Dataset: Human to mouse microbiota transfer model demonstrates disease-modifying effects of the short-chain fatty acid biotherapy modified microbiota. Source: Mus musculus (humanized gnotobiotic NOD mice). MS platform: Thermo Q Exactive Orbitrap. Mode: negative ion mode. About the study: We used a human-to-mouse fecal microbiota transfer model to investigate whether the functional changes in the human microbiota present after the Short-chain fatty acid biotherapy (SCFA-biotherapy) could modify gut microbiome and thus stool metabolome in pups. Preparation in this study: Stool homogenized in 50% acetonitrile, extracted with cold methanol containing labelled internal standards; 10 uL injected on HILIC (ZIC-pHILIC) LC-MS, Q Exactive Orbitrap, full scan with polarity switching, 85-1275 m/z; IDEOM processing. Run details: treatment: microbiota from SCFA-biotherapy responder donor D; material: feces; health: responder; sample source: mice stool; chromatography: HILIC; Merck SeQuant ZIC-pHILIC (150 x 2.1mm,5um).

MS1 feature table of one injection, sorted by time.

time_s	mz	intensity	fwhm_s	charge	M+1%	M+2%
572	246.1427	2.9e5	65	-	-	-
573	159.0298	3.0e6	17	-	-	-
573	164.0578	2.1e6	15	-	-	-
573	187.0247	1.3e6	15	-	-	-
573	176.0563	1.1e6	25	-	-	-
573	151.0398	7.0e5	16	-	-	-
573	107.0501	6.4e5	13	-	-	-
575	162.0231	6.5e5	29	-	-	-
576	329.1029	2.7e6	15	1	20	-
576	203.1036	1.9e6	26	-	-	-
576	190.0720	1.6e6	44	-	-	-
576	278.0700	1.4e6	25	1	16	-
576	164.0480	8.1e5	14	-	-	-
576	180.9813	3.9e5	25	-	-	-
576	368.0989	3.6e5	23	-	-	-
576	112.0515	3.3e5	22	-	-	-
577	323.1366	1.5e6	29	1	19	-
577	356.1466	1.1e6	21	-	-	-
577	199.0722	9.5e5	19	-	-	-
577	188.0562	9.2e5	30	-	-	-
577	198.0229	6.0e5	15	-	-	-
577	291.0725	5.8e5	17	-	-	-
577	276.0508	3.7e5	25	-	-	-
577	383.1564	3.1e5	22	-	-	-
578	273.0878	6.5e5	12	-	-	-
578	284.1132	3.6e5	50	-	-	-
578	306.0971	3.3e5	33	-	-	-
578	229.0978	2.9e5	20	-	-	-
579	307.1298	8.2e5	16	-	-	-
580	245.0667	1.7e6	40	-	-	-
580	175.0247	1.5e6	15	-	-	-
580	315.1202	6.7e5	80	-	-	-
580	206.0127	6.6e5	19	-	-	-
580	246.0610	5.8e5	15	-	-	-
580	320.0804	4.9e5	24	-	-	-
580	301.1404	3.2e5	39	-	-	-
581	191.0018	1.2e6	13	-	-	-
581	177.0403	9.1e5	19	-	-	-
581	236.0563	6.4e5	18	-	-	-
581	110.9579	4.5e5	16	-	-	-
581	325.1400	3.7e5	60	-	-	-
582	245.0934	1.4e6	15	-	-	-
582	318.1058	3.2e5	15	-	-	-
582	206.9639	6.7e5	5	-	-	-
582	408.1770	4.6e5	49	-	-	-
582	236.0677	3.1e5	17	-	-	-
583	342.1669	6.6e5	48	-	-	-
583	385.2563	4.2e5	25	-	-	-
583	412.0546	4.1e5	14	-	-	-
583	191.0203	3.7e5	35	-	-	-
584	89.0242	1.7e6	7	-	-	-
584	176.9862	1.2e6	11	-	-	-
584	659.3331	7.9e5	16	1	43	-
584	505.7435	5.5e5	20	-	-	-
584	220.0364	5.0e5	17	-	-	-
584	333.0981	5.0e5	19	-	-	-
584	186.0407	3.7e5	30	-	-	-
584	500.2360	3.5e5	25	-	-	-
584	147.0570	3.1e5	42	-	-	-
584	232.1273	3.1e5	30	-	-	-
584	314.1237	2.9e5	6	-	-	-
585	154.0510	2.1e6	18	-	-	-
585	206.9892	2.0e6	15	-	-	-
585	207.0334	5.6e5	5	-	-	-
585	342.0773	4.1e5	19	-	-	-
585	321.0823	3.9e5	30	-	-	-
585	477.1297	3.6e5	9	-	-	-
585	206.9703	3.2e5	10	-	-	-
585	376.1200	3.1e5	8	-	-	-
585	209.9959	3.0e5	14	-	-	-
585	189.0768	2.9e5	44	-	-	-
586	317.1031	1.4e6	17	-	-	-
586	254.1027	5.8e5	15	-	-	-
587	117.0556	1.6e6	52	-	-	-
587	220.0645	8.0e5	19	-	-	-
587	375.1194	6.0e5	15	-	-	-
587	253.0830	5.8e5	15	-	-	-
587	193.0175	5.2e5	28	-	-	-
587	298.0927	4.5e5	29	-	-	-
587	336.1305	3.3e5	35	-	-	-
588	220.0822	1.9e6	25	-	-	-
588	258.0514	1.1e6	15	-	-	-
588	533.2575	5.3e5	16	-	-	-
588	211.0612	3.4e5	27	-	-	-
588	282.0288	3.4e5	16	-	-	-
589	223.0613	7.0e5	17	-	-	-
589	291.1091	6.6e5	42	-	-	-
589	348.0929	3.6e5	21	-	-	-
589	114.0503	3.1e5	12	-	-	-
590	229.1082	1.3e6	15	-	-	-
590	246.0450	8.5e5	18	-	-	-
590	181.0176	5.5e5	15	-	-	-
590	416.1305	4.6e5	9	-	-	-
590	186.9705	3.9e5	29	-	-	-
590	316.1034	3.7e5	27	-	-	-
590	324.0228	3.5e5	20	-	-	-
591	200.0563	1.9e6	31	-	-	-
591	306.0574	1.2e6	14	-	-	-
591	327.0440	9.8e5	15	-	-	-
591	279.0386	9.7e5	13	-	-	-
